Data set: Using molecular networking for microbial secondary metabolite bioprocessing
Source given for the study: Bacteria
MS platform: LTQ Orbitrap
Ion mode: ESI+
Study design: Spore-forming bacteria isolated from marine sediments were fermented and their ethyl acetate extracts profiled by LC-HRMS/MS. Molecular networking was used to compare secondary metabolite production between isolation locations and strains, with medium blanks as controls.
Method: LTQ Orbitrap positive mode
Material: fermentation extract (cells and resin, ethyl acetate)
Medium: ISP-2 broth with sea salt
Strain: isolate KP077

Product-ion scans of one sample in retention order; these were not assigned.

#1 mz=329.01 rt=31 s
252.9970 ... 1000
251.0001 ... 535
174.9921 ... 345
98.9843 ... 143
176.9892 ... 142
252.0035 ... 78
273.8182 ... 72
252.2024 ... 14
253.1715 ... 12
175.9958 ... 11

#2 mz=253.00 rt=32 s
98.9843 ... 1000
176.9891 ... 800
174.9922 ... 678
175.9947 ... 42
115.9784 ... 35
162.9832 ... 35
204.9097 ... 31
60.9647 ... 30
174.9622 ... 30
184.0602 ... 28
190.9157 ... 28
240.2928 ... 28
91.0650 ... 25
87.1021 ... 25

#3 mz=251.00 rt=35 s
174.9922 ... 1000
98.9843 ... 788
249.1822 ... 17
63.0452 ... 16
94.1179 ... 15
65.9565 ... 15
156.8767 ... 14
58.9769 ... 14
190.2317 ... 14
172.9773 ... 14
161.0740 ... 14
58.9927 ... 14
176.1541 ... 14
133.1487 ... 13
141.8475 ... 13
59.0491 ... 13

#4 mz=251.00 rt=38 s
174.9921 ... 1000
98.9843 ... 667
140.0101 ... 18
196.9827 ... 17
222.8207 ... 16
97.8699 ... 15
209.7976 ... 14
101.0500 ... 14
204.2474 ... 14
202.1684 ... 13
248.8817 ... 13
126.0144 ... 12
72.0403 ... 11

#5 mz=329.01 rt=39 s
252.9969 ... 1000
251.0000 ... 543
174.9921 ... 347
176.9891 ... 149
98.9843 ... 136
252.0033 ... 73
273.8180 ... 71
284.0784 ... 13
175.9952 ... 13
264.1043 ... 12
253.1733 ... 11

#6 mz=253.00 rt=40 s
98.9843 ... 1000
174.9922 ... 729
176.9892 ... 634
175.9955 ... 43
164.9345 ... 31
250.9306 ... 31
178.0210 ... 31
194.0030 ... 30
79.9662 ... 30
86.9747 ... 29
64.0645 ... 28
116.0616 ... 27
63.9708 ... 27
107.9191 ... 26
123.9584 ... 26
169.1784 ... 25
187.7715 ... 22

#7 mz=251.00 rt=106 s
174.9921 ... 1000
98.9843 ... 763
199.2536 ... 26
193.0022 ... 22
235.7657 ... 19
208.2436 ... 18
118.0538 ... 18
239.9499 ... 17
166.0870 ... 16
208.8548 ... 16
162.8212 ... 16
188.0912 ... 15
201.8808 ... 15
66.0903 ... 15
191.0150 ... 15
66.0047 ... 14
204.1611 ... 14

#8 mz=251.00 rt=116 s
174.9921 ... 1000
98.9843 ... 759
116.9944 ... 21
193.0025 ... 19
148.0625 ... 16
158.8809 ... 16
84.9052 ... 14
114.9539 ... 14
130.9735 ... 14
56.9929 ... 14
101.0570 ... 13
84.0516 ... 12

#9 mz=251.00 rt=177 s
174.9922 ... 1000
98.9843 ... 762
199.2533 ... 23
219.0532 ... 17
181.2199 ... 17
223.0920 ... 15
242.3002 ... 15
81.9618 ... 14
224.1079 ... 14
198.0807 ... 14
129.0651 ... 13
236.0670 ... 13
157.8815 ... 12

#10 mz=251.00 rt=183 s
174.9920 ... 1000
98.9842 ... 711
199.2553 ... 27
116.9945 ... 24
236.8980 ... 21
222.7740 ... 18
120.9077 ... 17
140.0119 ... 17
180.2028 ... 16
210.1900 ... 16
184.9362 ... 16
221.0542 ... 16
71.0762 ... 16
131.0380 ... 16
232.0576 ... 15
118.0697 ... 15
77.9295 ... 14
117.9621 ... 14
82.9786 ... 13
57.8978 ... 12

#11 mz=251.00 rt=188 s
174.9921 ... 1000
98.9843 ... 739
63.0363 ... 20
212.8882 ... 18
206.9452 ... 17
193.0029 ... 17
167.9741 ... 17
114.1322 ... 16
159.0019 ... 15
163.8694 ... 15
112.0199 ... 15
198.0251 ... 14
105.8594 ... 14
68.0878 ... 14
130.8394 ... 14
88.0318 ... 13
231.1025 ... 13

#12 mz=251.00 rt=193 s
174.9921 ... 1000
98.9843 ... 833
199.2537 ... 24
187.9220 ... 21
179.0904 ... 19
212.7975 ... 18
104.9616 ... 18
160.1219 ... 18
113.0315 ... 17
174.9580 ... 16
108.8700 ... 15
157.1502 ... 15
131.9959 ... 15
215.7759 ... 14
140.1027 ... 14
203.0594 ... 14
111.9374 ... 13

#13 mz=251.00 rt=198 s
174.9921 ... 1000
98.9843 ... 710
199.2555 ... 21
246.8255 ... 18
216.0182 ... 18
186.1862 ... 16
159.8158 ... 16
208.9939 ... 16
191.9917 ... 16
193.0030 ... 16
226.2669 ... 15
161.0075 ... 15
183.2326 ... 14
122.9674 ... 14
132.9218 ... 14
95.0680 ... 14
66.9013 ... 13
220.0121 ... 13
110.9711 ... 12

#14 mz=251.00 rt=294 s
174.9921 ... 1000
98.9842 ... 744
158.2080 ... 22
193.0033 ... 20
199.2351 ... 19
246.1534 ... 17
207.8424 ... 16
225.7756 ... 16
199.2469 ... 16
228.9963 ... 16
71.9366 ... 16
175.0938 ... 16
163.8441 ... 15
132.9262 ... 15
100.0940 ... 15
112.9852 ... 14
109.1424 ... 14
247.1579 ... 14
94.0318 ... 14
210.1777 ... 14
59.0296 ... 13

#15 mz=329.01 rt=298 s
252.9967 ... 1000
250.9998 ... 509
174.9920 ... 317
176.9890 ... 163
98.9842 ... 142
252.0031 ... 80
273.8181 ... 23
273.0518 ... 17
252.8225 ... 15
284.0770 ... 15
253.1714 ... 14
199.2380 ... 12
175.9954 ... 11

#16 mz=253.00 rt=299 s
98.9842 ... 1000
174.9919 ... 660
176.9889 ... 616
199.2384 ... 46
216.0185 ... 36
122.1359 ... 30
77.1065 ... 30
64.9221 ... 30
134.0602 ... 29
130.1514 ... 29
219.8601 ... 28
132.9877 ... 27
213.9113 ... 27
146.8449 ... 27
105.8681 ... 27
228.7346 ... 26
56.0368 ... 25
55.9634 ... 24

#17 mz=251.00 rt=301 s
174.9919 ... 1000
98.9841 ... 727
193.0028 ... 26
216.0179 ... 22
227.2524 ... 17
174.8905 ... 17
98.8828 ... 17
237.2103 ... 16
69.9845 ... 16
148.8684 ... 14
149.9444 ... 14
59.9719 ... 14
140.0498 ... 13
126.1618 ... 13

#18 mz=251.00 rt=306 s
174.9919 ... 1000
98.9842 ... 769
216.0203 ... 20
216.9009 ... 19
56.9262 ... 19
83.9728 ... 18
83.9429 ... 18
161.0535 ... 17
68.0204 ... 16
134.0294 ... 16
170.9113 ... 15
67.0513 ... 15
106.9697 ... 15
199.2471 ... 15
79.0032 ... 15
86.8623 ... 15
155.9354 ... 14

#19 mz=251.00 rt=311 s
174.9921 ... 1000
98.9843 ... 731
193.0028 ... 19
247.0784 ... 18
115.0213 ... 18
206.0408 ... 18
101.0647 ... 16
55.9010 ... 16
107.8987 ... 15
215.7969 ... 15
168.8384 ... 15
219.7999 ... 15
230.0733 ... 15
218.7437 ... 14
85.0173 ... 14
147.1926 ... 14
61.8972 ... 14
65.9512 ... 14
57.0860 ... 13
126.8381 ... 13

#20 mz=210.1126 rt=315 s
151.0749 ... 1000
168.1014 ... 400
193.0854 ... 130
181.1331 ... 102
193.1429 ... 26
125.0707 ... 21
151.1564 ... 13
182.1366 ... 12
151.0482 ... 11

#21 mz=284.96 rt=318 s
222.9676 ... 1000
186.9913 ... 253
160.9759 ... 143
124.9994 ... 130
248.9834 ... 25
273.8171 ... 22
98.9839 ... 17
223.1134 ... 12

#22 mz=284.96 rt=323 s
222.9668 ... 1000
186.9907 ... 254
160.9753 ... 163
124.9990 ... 141
240.1211 ... 43
248.9824 ... 24
273.8160 ... 23
98.9836 ... 20
223.1115 ... 14

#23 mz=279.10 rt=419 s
251.1024 ... 1000
273.8180 ... 137
252.1068 ... 36
247.0692 ... 21
264.1035 ... 19
252.1773 ... 16
265.9280 ... 16
80.0079 ... 15
273.8412 ... 14
108.0405 ... 14
178.0020 ... 14
265.8064 ... 14
140.1097 ... 12
231.8631 ... 12
265.7184 ... 12

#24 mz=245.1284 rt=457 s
217.1333 ... 1000
120.0808 ... 695
70.0652 ... 46
200.1069 ... 43
131.0492 ... 41
218.1366 ... 32
121.0842 ... 21
228.1018 ... 19
172.1120 ... 13
217.2724 ... 12
189.1384 ... 10

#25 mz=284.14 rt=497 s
222.9684 ... 1000
186.9920 ... 248
160.9765 ... 156
124.9999 ... 131
130.0652 ... 104
132.0808 ... 40
170.0600 ... 37
267.1123 ... 28
273.8181 ... 27
248.9840 ... 26
98.9842 ... 24
223.1126 ... 15
222.8244 ... 11
263.9951 ... 10

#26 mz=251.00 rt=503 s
174.9921 ... 1000
98.9843 ... 732
199.2514 ... 27
216.0195 ... 23
143.8328 ... 19
198.7932 ... 17
139.8371 ... 17
161.8411 ... 16
188.0759 ... 16
67.9502 ... 16
94.9122 ... 14
237.2436 ... 14
79.0904 ... 13
125.0645 ... 13

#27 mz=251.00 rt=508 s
174.9922 ... 1000
98.9843 ... 783
199.2456 ... 33
193.0031 ... 22
101.9879 ... 20
207.0748 ... 19
175.0939 ... 19
148.1525 ... 19
90.8983 ... 19
205.2473 ... 19
241.8331 ... 18
98.0156 ... 17
84.8977 ... 17
90.0778 ... 17
172.8836 ... 17
72.9041 ... 16
71.9421 ... 16
60.9349 ... 15

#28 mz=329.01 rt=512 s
252.9970 ... 1000
251.0001 ... 516
174.9922 ... 334
176.9891 ... 152
98.9842 ... 122
273.8182 ... 80
252.0029 ... 56
283.1113 ... 28
284.0782 ... 15
252.1856 ... 15

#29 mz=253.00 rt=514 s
98.9843 ... 1000
174.9922 ... 685
176.9891 ... 636
98.8694 ... 35
127.1566 ... 32
151.0817 ... 31
174.8824 ... 31
94.9322 ... 30
64.9810 ... 30
188.9774 ... 29
203.9738 ... 29
206.1585 ... 29
103.0970 ... 26

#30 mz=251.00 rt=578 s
174.9922 ... 1000
98.9843 ... 769
239.1107 ... 19
208.7722 ... 19
147.0434 ... 19
216.0181 ... 18
190.9776 ... 18
87.0353 ... 18
72.0288 ... 18
77.8972 ... 17
96.8827 ... 16
105.0452 ... 16
161.1150 ... 14

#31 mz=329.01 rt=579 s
252.9968 ... 1000
250.9999 ... 551
174.9920 ... 343
176.9890 ... 171
98.9842 ... 142
273.8178 ... 87
252.0031 ... 68
252.1823 ... 16
253.1720 ... 13
264.1037 ... 12
175.9951 ... 12
284.0792 ... 12

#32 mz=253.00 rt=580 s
98.9843 ... 1000
174.9922 ... 683
176.9892 ... 642
175.9953 ... 43
219.0301 ... 41
68.0158 ... 37
149.9170 ... 34
171.2099 ... 32
172.1528 ... 32
236.9132 ... 31
216.0374 ... 31
179.9840 ... 31
104.9143 ... 30
147.0460 ... 30
203.9670 ... 29
93.0580 ... 29
115.1018 ... 29
173.0261 ... 28
245.0056 ... 28
60.0899 ... 27
118.9131 ... 27

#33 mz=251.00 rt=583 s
174.9923 ... 1000
98.9844 ... 736
199.2549 ... 27
193.0028 ... 20
149.0509 ... 20
128.0280 ... 19
244.9464 ... 19
86.9904 ... 19
132.0156 ... 17
177.8114 ... 17
140.0103 ... 16
161.1695 ... 16
142.1631 ... 16
83.0452 ... 16
105.8979 ... 15
230.9213 ... 14
96.0918 ... 14
206.8403 ... 14
65.0702 ... 13

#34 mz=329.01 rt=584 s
252.9971 ... 1000
251.0001 ... 553
174.9922 ... 323
98.9843 ... 157
176.9891 ... 150
252.0033 ... 94
273.8183 ... 86
253.1721 ... 17
264.1038 ... 12
284.0789 ... 12
175.9952 ... 11
252.1838 ... 10

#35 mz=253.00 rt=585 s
98.9842 ... 1000
174.9921 ... 712
176.9890 ... 672
199.2538 ... 47
161.1106 ... 38
228.2529 ... 38
140.0110 ... 38
149.0005 ... 37
61.0599 ... 34
97.8843 ... 32
248.1247 ... 31
58.9139 ... 31
83.0421 ... 28

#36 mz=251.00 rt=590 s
174.9921 ... 1000
98.9843 ... 693
173.7885 ... 18
189.8572 ... 18
192.9783 ... 17
106.0042 ... 17
82.8811 ... 16
141.9673 ... 15
55.9249 ... 15
75.0573 ... 14
107.0480 ... 14
70.0112 ... 14
103.0325 ... 13

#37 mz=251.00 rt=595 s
174.9921 ... 1000
98.9843 ... 780
215.8163 ... 19
231.9458 ... 19
232.0423 ... 19
155.0542 ... 18
233.2139 ... 18
112.9723 ... 18
219.1038 ... 17
62.0745 ... 16
134.1272 ... 16
106.9686 ... 16
68.9370 ... 16
74.0502 ... 15

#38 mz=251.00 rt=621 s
174.9921 ... 1000
98.9843 ... 711
128.8676 ... 20
77.9888 ... 18
137.1755 ... 18
57.0066 ... 18
138.9940 ... 17
152.8781 ... 17
229.9596 ... 17
247.0990 ... 17
111.9391 ... 17
57.9103 ... 16
96.9478 ... 16
239.7897 ... 15
60.9503 ... 14

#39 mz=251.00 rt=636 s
174.9921 ... 1000
98.9843 ... 738
116.9952 ... 27
216.0187 ... 26
211.8003 ... 19
209.8909 ... 19
61.0533 ... 18
141.9961 ... 17
147.1591 ... 17
122.9325 ... 16
145.0754 ... 16
163.1492 ... 16
116.0745 ... 15
74.8836 ... 15
145.1238 ... 14

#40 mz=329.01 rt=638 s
252.9971 ... 1000
251.0001 ... 508
174.9922 ... 321
176.9892 ... 163
98.9843 ... 118
273.8182 ... 84
252.0036 ... 59
284.0786 ... 15
253.1717 ... 13
252.8232 ... 10
266.0326 ... 10

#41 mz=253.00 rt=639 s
98.9843 ... 1000
176.9890 ... 636
174.9921 ... 598
175.9952 ... 44
199.2474 ... 43
164.8310 ... 38
243.7641 ... 36
116.1470 ... 35
56.0507 ... 33
138.0309 ... 33
131.0652 ... 32
63.9898 ... 31
205.9063 ... 31
55.0738 ... 29
62.8961 ... 27
77.8999 ... 26

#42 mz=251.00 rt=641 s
174.9921 ... 1000
98.9843 ... 799
174.9343 ... 21
199.9814 ... 21
62.0340 ... 21
175.8530 ... 21
132.8601 ... 19
59.0043 ... 18
66.9862 ... 18
126.8596 ... 17
70.0600 ... 16

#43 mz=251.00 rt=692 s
174.9922 ... 1000
98.9843 ... 666
199.2432 ... 29
193.0035 ... 22
216.0184 ... 20
139.1532 ... 20
58.0079 ... 19
186.0910 ... 18
90.9418 ... 18
144.8883 ... 18
63.0495 ... 17
102.0911 ... 17
62.9413 ... 17
130.0847 ... 16
62.0259 ... 14
62.0011 ... 14

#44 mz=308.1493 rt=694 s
206.0809 ... 1000
290.1382 ... 544
188.0705 ... 501
178.0862 ... 406
224.0916 ... 285
290.2114 ... 66
262.1433 ... 60
105.0335 ... 42
263.1752 ... 28
186.1122 ... 24
273.8182 ... 21
273.0506 ... 16
160.0757 ... 12
291.2130 ... 12
284.0779 ... 12
272.7637 ... 12
272.7085 ... 11
291.2538 ... 10

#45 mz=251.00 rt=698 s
174.9921 ... 1000
98.9843 ... 752
199.2392 ... 31
223.0436 ... 27
217.2674 ... 21
204.8388 ... 21
241.2630 ... 21
62.0606 ... 20
123.1518 ... 19
199.8227 ... 18
90.9791 ... 18
243.2170 ... 17

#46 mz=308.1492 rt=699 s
206.0809 ... 1000
290.1382 ... 576
188.0704 ... 479
178.0861 ... 373
224.0915 ... 298
105.0335 ... 41
262.1436 ... 36
273.8181 ... 30
186.1126 ... 18
206.2100 ... 11

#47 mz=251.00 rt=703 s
174.9922 ... 1000
98.9843 ... 701
199.2453 ... 34
91.0618 ... 22
125.0415 ... 21
59.9475 ... 19
193.0029 ... 19
180.0207 ... 19
193.2308 ... 19
205.0782 ... 19
184.0294 ... 19
109.1448 ... 18
223.8160 ... 18
80.0052 ... 17
131.1497 ... 17
129.8519 ... 17
65.9988 ... 16

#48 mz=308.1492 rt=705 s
206.0808 ... 1000
290.1380 ... 613
188.0704 ... 542
178.0861 ... 432
224.0914 ... 348
105.0335 ... 51
186.1124 ... 25
262.1436 ... 25
273.8180 ... 23
206.2093 ... 13
160.0755 ... 12
263.1464 ... 10

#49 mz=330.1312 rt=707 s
312.1204 ... 1000
252.9969 ... 264
286.1046 ... 149
313.1237 ... 140
251.0001 ... 124
174.9922 ... 69
273.8179 ... 47
176.9893 ... 47
254.0002 ... 35
98.9843 ... 33
246.0732 ... 23
287.1082 ... 17
285.1879 ... 14
312.3606 ... 11
252.0030 ... 11
312.6888 ... 11
228.0621 ... 10

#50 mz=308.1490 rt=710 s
206.0809 ... 1000
290.1382 ... 621
188.0704 ... 557
178.0861 ... 452
224.0915 ... 349
105.0335 ... 62
186.1125 ... 28
273.8178 ... 14
160.0757 ... 14
206.2094 ... 13
158.1177 ... 11
262.1437 ... 10
205.9527 ... 10

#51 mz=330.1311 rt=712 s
312.1203 ... 1000
252.9969 ... 197
286.1046 ... 149
313.1236 ... 134
251.0000 ... 105
174.9921 ... 63
273.8178 ... 39
176.9891 ... 33
98.9842 ... 29
254.0000 ... 25
246.0733 ... 20
228.0629 ... 15
312.3603 ... 13
287.1085 ... 12
252.0033 ... 11
312.6876 ... 11
